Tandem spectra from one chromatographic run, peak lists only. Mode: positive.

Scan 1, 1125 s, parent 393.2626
134.1179: 59
148.9796: 67
199.0817: 27
211.0640: 26
267.1355: 60
268.1661: 100
269.1349: 40
278.9416: 54
279.1367: 25
322.2549: 56
323.1862: 41
334.0875: 47
335.1692: 49
351.9709: 26

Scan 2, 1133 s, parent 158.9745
112.9831: 15
115.0107: 35
135.9886: 12
141.9841: 32
148.0216: 17
149.9413: 100

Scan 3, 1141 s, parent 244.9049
120.1141: 39
134.9977: 5
172.9657: 100
184.0940: 5
187.0272: 9
198.7845: 5
201.0035: 9
201.9233: 6
214.9647: 7
215.1804: 4
217.0755: 24
220.2652: 5
220.8750: 8
221.9362: 4

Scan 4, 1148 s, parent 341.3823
109.1199: 54
161.0845: 57
234.9603: 61
248.2406: 68
249.1317: 66
266.3170: 64
285.2224: 56
299.1469: 48
299.8066: 48
322.2512: 62
323.1321: 100
325.2092: 52
327.0848: 65
331.7379: 74

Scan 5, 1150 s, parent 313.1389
103.0147: 65
111.0915: 73
155.9592: 41
182.0217: 54
213.1152: 72
215.2650: 49
237.1497: 62
238.1798: 100
239.1711: 89
257.2001: 73
293.3056: 82
296.3033: 50
296.8237: 59
309.7381: 59

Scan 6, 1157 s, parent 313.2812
101.1390: 30
109.1083: 29
123.0855: 32
137.1113: 25
151.0629: 28
165.1404: 31
219.9062: 27
239.1384: 25
240.1468: 29
241.9867: 31
255.1366: 37
257.1666: 100
293.1767: 34
305.6796: 36

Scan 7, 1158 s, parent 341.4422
111.1221: 40
123.1176: 75
139.0216: 27
151.1742: 27
183.0845: 28
189.1154: 32
225.0847: 25
249.1169: 40
267.2609: 31
285.2078: 100
298.2416: 27
304.3188: 25
314.1868: 56
324.8361: 66

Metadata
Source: Fungi
Mass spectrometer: amaZon X
Preparation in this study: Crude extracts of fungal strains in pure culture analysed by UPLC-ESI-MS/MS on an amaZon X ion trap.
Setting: root endosphere isolate
Material: crude extract of pure fungal culture
Method: UPLC-ESI-MS/MS, amaZon X
Study: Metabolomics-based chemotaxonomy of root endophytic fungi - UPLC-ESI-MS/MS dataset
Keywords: Endophytes, Fungi
